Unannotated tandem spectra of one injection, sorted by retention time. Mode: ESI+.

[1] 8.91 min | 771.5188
[195.0028,100]
[184.0734,55]
[771.5131,29]
[769.4760,24]
[577.5197,17]
[599.4920,8]
[604.5468,7]
[631.5622,5]

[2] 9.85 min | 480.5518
[480.5519,100]
[162.9060,3]

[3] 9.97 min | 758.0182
[184.0740,100]
[758.0176,16]
[185.0750,5]
[756.5102,4]
[573.4897,4]
[755.4468,3]
[574.4960,2]
[575.5054,2]

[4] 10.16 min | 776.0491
[184.0728,100]
[195.0035,18]
[447.2933,16]
[389.2545,13]
[505.3298,11]
[603.5396,10]
[650.6060,8]
[621.4193,7]
[175.1331,7]
[563.3763,6]
[651.6155,6]
[772.5229,6]
[117.0923,6]
[773.5098,6]
[604.5356,5]
[679.4654,5]
[737.4987,5]
[115.0731,5]
[185.0699,5]
[561.3568,5]
[448.2984,4]
[186.1227,4]
[148.9948,4]
[387.2367,4]
[631.5616,4]
[773.5960,4]
[633.5891,4]
[564.3619,4]

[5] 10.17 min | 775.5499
[184.0728,100]
[195.0023,26]
[447.2931,11]
[603.5323,10]
[117.0920,7]
[389.2529,7]
[650.6043,6]
[772.5165,6]
[185.0782,6]
[563.3788,6]
[175.1325,5]
[115.0761,5]
[651.6093,4]
[505.3352,4]
[621.4154,4]
[773.5121,4]
[679.4626,4]
[737.5098,4]
[631.5802,3]
[313.2006,3]
[578.5232,3]
[506.3398,3]
[331.2010,3]
[632.5725,3]
[448.2976,3]
[604.5325,3]
[445.2799,3]
[601.5150,3]

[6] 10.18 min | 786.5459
[184.0735,100]
[786.5381,24]
[185.0772,7]
[599.5049,5]
[784.5892,4]

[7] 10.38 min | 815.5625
[815.5610,100]
[184.0735,16]
[591.5011,14]
[575.5067,9]
[592.5033,5]
[576.5060,4]
[467.2588,3]
[313.2746,3]
[118.0844,3]
[563.3681,3]
[186.1255,3]
[621.4250,3]
[389.2455,2]
[813.5350,2]
[175.1356,2]

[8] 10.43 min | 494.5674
[494.5671,100]
[492.5510,27]

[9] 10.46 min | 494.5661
[494.5636,100]
[492.5487,26]
[491.2958,6]
[336.8018,4]

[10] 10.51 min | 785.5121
[785.5135,100]
[184.0727,91]
[575.5056,22]
[599.5031,13]
[601.5150,8]
[762.5093,6]
[185.0755,5]
[600.5103,5]
[576.5132,4]
[597.4902,4]
[263.2407,3]
[200.1208,3]
[763.0106,3]
[602.5204,3]
[649.4249,3]
[577.5096,3]
[659.5979,2]
[87.0455,2]
[203.1272,2]
[475.2797,2]
[783.5328,2]
[707.4557,2]
[660.6079,2]
[533.3283,2]

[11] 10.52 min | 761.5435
[575.5034,100]
[576.5081,34]
[184.0732,19]
[577.5128,11]
[239.2387,6]
[183.0425,6]
[263.2371,4]
[313.2755,3]
[339.1620,3]
[109.1015,3]
[337.2718,3]
[573.4911,3]
[578.5225,2]

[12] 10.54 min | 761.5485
[575.5031,100]
[576.5074,32]
[184.0735,19]
[577.5142,10]
[239.2384,5]
[313.2741,5]
[263.2362,4]
[183.0415,4]
[337.2729,3]
[573.4883,3]
[578.5169,3]
[95.0860,3]
[339.1639,3]

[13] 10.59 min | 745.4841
[745.4748,100]
[575.5039,67]
[148.9973,47]
[576.5062,36]
[621.4882,26]
[619.4659,14]
[577.5177,13]
[599.5019,12]
[467.2539,12]
[603.5385,12]
[337.2747,9]
[578.5241,8]
[620.4712,8]
[313.2761,7]
[489.2330,6]
[600.5068,6]
[601.5145,6]
[622.4877,6]
[325.2097,6]
[623.4957,6]
[465.2322,5]
[167.0087,5]
[195.0039,5]
[183.0408,5]
[571.4702,4]
[573.4901,4]
[109.1008,4]
[468.2640,4]

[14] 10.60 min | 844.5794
[844.5803,100]
[184.0755,14]
[575.5037,10]
[124.0883,7]
[524.2180,5]
[599.4966,4]
[337.1649,4]
[601.5198,3]
[512.1978,3]
[140.0813,3]
[815.0285,3]
[597.4783,3]
[488.2040,2]
[525.2249,2]
[233.1638,2]
[505.3500,2]

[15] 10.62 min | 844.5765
[844.5825,100]
[184.0729,18]
[575.5047,10]
[576.5133,8]
[183.0435,6]
[270.9031,5]
[599.4985,5]
[743.4572,3]
[796.4393,3]
[524.2231,3]
[602.5214,3]

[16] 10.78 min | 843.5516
[843.5557,100]
[575.5026,5]
[184.0741,5]
[475.2859,3]
[591.3682,3]
[599.5002,3]
[707.4638,3]
[533.3265,3]
[841.5832,3]
[270.9086,3]
[765.4954,3]
[597.4871,2]
[649.4107,2]
[534.2044,2]
[576.5008,2]
[337.1676,2]
[417.2480,2]
[124.0877,2]
[601.5118,2]
[229.1439,2]
[841.0782,2]
[183.0433,2]
[796.4398,2]
[512.1982,1]
[603.5365,1]
[650.4172,1]
[841.4992,1]
[766.5013,1]

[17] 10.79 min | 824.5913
[575.5032,100]
[124.0869,81]
[576.5070,40]
[125.0805,18]
[577.5075,12]
[108.0838,11]
[175.1343,10]
[123.0929,7]
[313.2752,7]
[183.0433,7]
[239.2344,7]
[117.0930,6]
[337.2758,6]
[87.0456,6]
[115.0780,5]
[263.2390,5]
[575.4241,5]
[578.5146,5]
[443.2466,5]
[126.0799,5]
[573.4829,4]
[157.1201,4]
[527.1793,3]
[107.0877,3]

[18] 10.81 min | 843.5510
[843.5549,100]
[475.2853,6]
[575.5071,4]
[533.3248,3]
[87.0451,3]
[707.4508,3]
[649.4119,3]
[841.0684,2]
[591.3694,2]
[823.5353,2]
[597.4838,2]
[765.4989,2]
[184.0733,2]
[841.5919,2]
[144.0794,2]
[592.3716,2]
[601.5171,2]
[417.2445,2]
[140.0829,1]
[599.5009,1]
[576.5095,1]
[603.5441,1]
[206.1377,1]
[337.1619,1]
[229.1451,1]
[524.2235,1]
[820.5500,1]
[821.1114,1]

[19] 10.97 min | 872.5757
[872.5776,100]
[533.3278,5]
[591.3709,4]
[475.2887,3]
[417.2464,3]
[766.4948,3]
[575.5051,3]
[765.4954,2]
[707.4437,2]
[649.4123,2]
[823.5388,2]
[870.1164,2]
[200.1208,2]
[824.5374,2]
[708.4603,2]
[359.2112,2]
[849.5823,2]
[157.1237,2]
[592.3820,2]
[341.1941,1]
[476.2867,1]
[850.0681,1]
[870.6008,1]
[229.1467,1]
[851.0710,1]

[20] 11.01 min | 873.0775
[873.0768,100]
[591.3732,5]
[823.5435,4]
[649.4130,3]
[707.4642,2]
[850.0547,2]
[87.0459,2]
[475.2783,2]
[200.1194,2]
[533.3305,2]
[870.5907,2]
[765.4904,2]
[473.2720,2]
[99.0817,2]
[766.4899,2]

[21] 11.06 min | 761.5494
[575.5051,100]
[576.5072,43]
[577.5139,11]
[183.0432,8]
[339.1623,6]
[313.2742,6]
[239.2380,6]
[263.2341,5]
[184.0733,3]
[123.1174,3]
[337.2746,3]
[578.5231,3]
[314.2788,2]

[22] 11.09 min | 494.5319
[494.5312,100]
[492.5526,7]
[242.2495,4]
[492.3037,3]
[270.2770,3]
[336.8056,2]
[256.2633,2]
[491.2925,2]
[284.2985,2]

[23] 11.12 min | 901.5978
[901.5972,100]
[533.3275,5]
[649.4152,4]
[591.3705,4]
[823.5368,3]
[475.2851,3]
[899.1284,3]
[899.6255,3]
[87.0458,2]
[765.5093,2]
[417.2430,2]
[708.4571,2]
[650.4147,2]
[707.4586,2]
[621.2804,2]
[881.5804,2]
[261.1699,2]
[879.0831,1]
[766.5373,1]
[203.1241,1]
[206.1403,1]
[158.1292,1]

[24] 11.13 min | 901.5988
[901.5970,100]
[475.2895,4]
[533.3255,3]
[707.4672,3]
[591.3751,3]
[417.2446,3]
[899.6243,3]
[765.4960,3]
[649.4107,3]
[766.4960,3]
[881.5858,3]
[823.5376,3]
[899.5731,2]
[200.1218,2]
[87.0460,2]
[476.2860,2]
[879.0958,2]
[99.0795,2]
[899.1120,1]
[229.1415,1]
[359.2026,1]
[534.3329,1]
[650.4210,1]
[878.5951,1]
[592.3699,1]
[117.0898,1]
[531.3086,1]
[879.5922,1]

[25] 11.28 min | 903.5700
[903.5640,100]
[625.2662,76]
[626.2693,30]
[901.5940,27]
[885.5513,23]
[538.2560,22]
[565.2450,17]
[537.2522,15]
[886.5516,14]
[503.2436,11]
[624.2526,11]
[607.2497,9]
[581.2722,8]
[566.2437,7]
[608.2576,6]
[627.2739,6]
[539.2643,6]
[887.5702,5]
[606.2446,5]
[521.2532,4]
[504.2462,3]
[567.2474,3]
[582.2874,3]
[799.5328,2]

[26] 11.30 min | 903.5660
[903.5629,100]
[625.2681,79]
[626.2714,37]
[901.5974,26]
[565.2466,23]
[885.5551,21]
[538.2601,19]
[537.2524,17]
[886.5518,15]
[607.2510,13]
[624.2566,11]
[566.2518,11]
[608.2563,8]
[503.2489,8]
[581.2733,7]
[539.2583,7]
[627.2673,6]
[504.2511,4]
[521.2613,4]
[606.2532,4]
[887.5529,4]
[582.2772,4]
[540.2628,3]
[522.2535,3]
[799.5491,3]
[627.2152,2]
[816.5527,2]
[628.2733,2]

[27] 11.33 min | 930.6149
[930.6169,100]
[591.3684,5]
[707.4530,4]
[200.1185,4]
[475.2910,3]
[765.4974,3]
[928.6448,2]
[533.3290,2]
[157.1245,2]
[823.5319,2]
[928.1324,2]
[843.5494,2]
[649.4207,2]
[824.5390,2]
[417.2482,2]
[881.5782,2]
[592.3669,2]
[601.5197,2]
[531.3160,1]
[650.4067,1]
[258.1617,1]
[476.2938,1]
[87.0435,1]
[229.1417,1]

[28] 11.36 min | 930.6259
[930.6189,100]
[99.0820,4]
[765.4901,3]
[417.2445,3]
[533.3327,3]
[823.5444,3]
[475.2954,3]
[707.4478,3]
[87.0447,2]
[928.1469,2]
[591.3748,2]
[200.1203,2]
[649.4006,2]
[881.5869,2]
[650.4396,1]
[157.1243,1]
[928.6154,1]
[229.1392,1]

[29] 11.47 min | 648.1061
[648.1053,100]
[337.1040,7]
[447.2959,5]
[389.2501,3]

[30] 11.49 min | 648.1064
[648.1031,100]
[337.1051,10]
[467.3130,3]
[510.3252,3]

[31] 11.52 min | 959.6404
[959.6385,100]
[957.6641,8]
[765.4866,4]
[957.1650,4]
[823.5397,3]
[707.4568,3]
[939.6183,3]
[533.3212,2]
[649.4156,2]
[99.0804,2]
[475.2842,2]
[591.3694,2]
[534.3283,2]
[708.4504,2]
[417.2462,2]
[229.1400,2]

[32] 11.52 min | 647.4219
[647.4225,100]
[632.0705,9]
[438.2878,6]
[380.2416,6]
[475.2807,5]
[632.4156,5]
[632.7440,5]

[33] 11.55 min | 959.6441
[959.6389,100]
[649.4177,4]
[957.6651,3]
[533.3240,3]
[765.4999,3]
[824.5438,3]
[475.2767,2]
[823.5356,2]
[206.1387,2]
[707.4530,2]
[87.0466,2]
[235.1607,2]
[258.1659,2]
[200.1213,1]

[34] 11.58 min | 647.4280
[647.4202,100]
[467.3113,11]

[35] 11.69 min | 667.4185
[667.4461,100]
[667.7857,77]
[667.1057,71]
[666.7718,67]
[667.6846,6]
[666.9695,5]

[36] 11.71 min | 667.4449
[667.4445,100]
[652.1072,6]
[651.4063,4]

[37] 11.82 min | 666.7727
[666.7744,100]
[495.2711,22]
[551.3293,19]
[496.2720,12]
[607.3939,12]
[663.4531,11]
[608.3923,11]
[552.3373,10]
[439.2017,8]
[652.1041,7]

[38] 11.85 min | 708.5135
[607.3918,100]
[551.3290,87]
[663.4518,75]
[495.2668,56]
[664.4595,49]
[608.3951,41]
[552.3351,34]
[496.2719,16]
[439.2013,11]
[553.3395,10]
[609.4017,10]
[665.4564,8]
[705.7994,5]
[705.4799,5]
[706.4604,4]
[440.2024,4]
[607.2963,3]
[551.2471,3]
[705.4340,3]

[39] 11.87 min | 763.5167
[101.0714,100]
[575.5059,37]
[576.4987,12]
[339.1632,5]
[577.5172,5]
[341.1644,5]
[761.4495,5]
[102.0752,4]
[109.1020,4]

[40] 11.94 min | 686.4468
[686.4501,100]
[671.1155,3]
[484.4482,3]

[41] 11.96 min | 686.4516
[686.4538,100]
[670.7861,7]
[671.1128,7]
[683.4382,3]
[591.3616,3]

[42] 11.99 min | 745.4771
[745.4769,100]
[489.2358,11]
[148.9971,9]
[467.2543,8]
[301.2126,7]
[623.5030,6]
[465.2346,5]
[621.4863,5]
[601.5236,5]
[575.5023,4]
[325.2155,4]
[599.5024,4]
[170.9791,3]
[624.5074,3]
[490.2405,2]
[602.5231,2]
[466.2365,2]
[576.5088,2]
[686.8002,2]
[443.2585,2]
[743.4626,2]
[622.4841,1]
[468.2582,1]
[469.2699,1]
[601.4797,1]
[95.0871,1]
[433.2027,1]

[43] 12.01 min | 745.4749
[745.4763,100]
[148.9968,10]
[467.2558,9]
[489.2373,8]
[301.2135,7]
[623.4998,6]
[325.2096,5]
[601.5232,5]
[170.9774,3]
[443.2490,3]
[575.5020,3]
[599.5099,2]
[743.4614,2]
[465.2284,2]
[621.4733,2]
[468.2513,2]
[469.2706,2]
[490.2406,2]
[602.5267,2]
[624.5177,1]
[337.2766,1]
[622.5004,1]
[302.2176,1]
[620.4764,1]
[466.2459,1]
[686.7884,1]

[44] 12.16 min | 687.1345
[687.1343,100]
[685.4398,15]

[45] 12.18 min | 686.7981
[687.1330,100]
[686.7989,89]
[686.4598,21]
[686.1193,13]
[685.4430,11]

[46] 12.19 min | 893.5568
[539.2439,100]
[893.5586,42]
[540.2471,40]
[615.2584,34]
[616.2652,13]
[541.2462,8]
[583.2319,4]
[723.4929,4]
[614.2556,4]
[617.2680,3]

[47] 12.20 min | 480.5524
[480.5514,100]
[270.3197,2]

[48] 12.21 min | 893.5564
[539.2426,100]
[893.5566,40]
[540.2462,37]
[615.2576,27]
[616.2638,11]
[541.2491,7]
[583.2304,4]
[614.2506,3]
[723.4966,3]
[617.2667,2]

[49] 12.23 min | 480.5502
[480.5502,100]
[464.5251,2]
[254.2806,2]

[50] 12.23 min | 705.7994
[705.7992,100]
[576.5092,22]
[577.5142,9]
[690.7975,7]
[690.1353,7]
[690.4573,6]
[691.1372,5]
[578.5269,5]
[533.3341,4]
[314.2779,4]
[481.3059,3]

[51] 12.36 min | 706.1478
[706.1456,100]
[576.5053,20]
[577.5107,10]
[380.2447,7]

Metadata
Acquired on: maXis
Run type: blank
Method: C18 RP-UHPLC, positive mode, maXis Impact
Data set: GFOP - Food - Plate12 fruit vegetable
Keywords: Global FoodOmics, food, fruit, vegetable, GFOP, metabolome
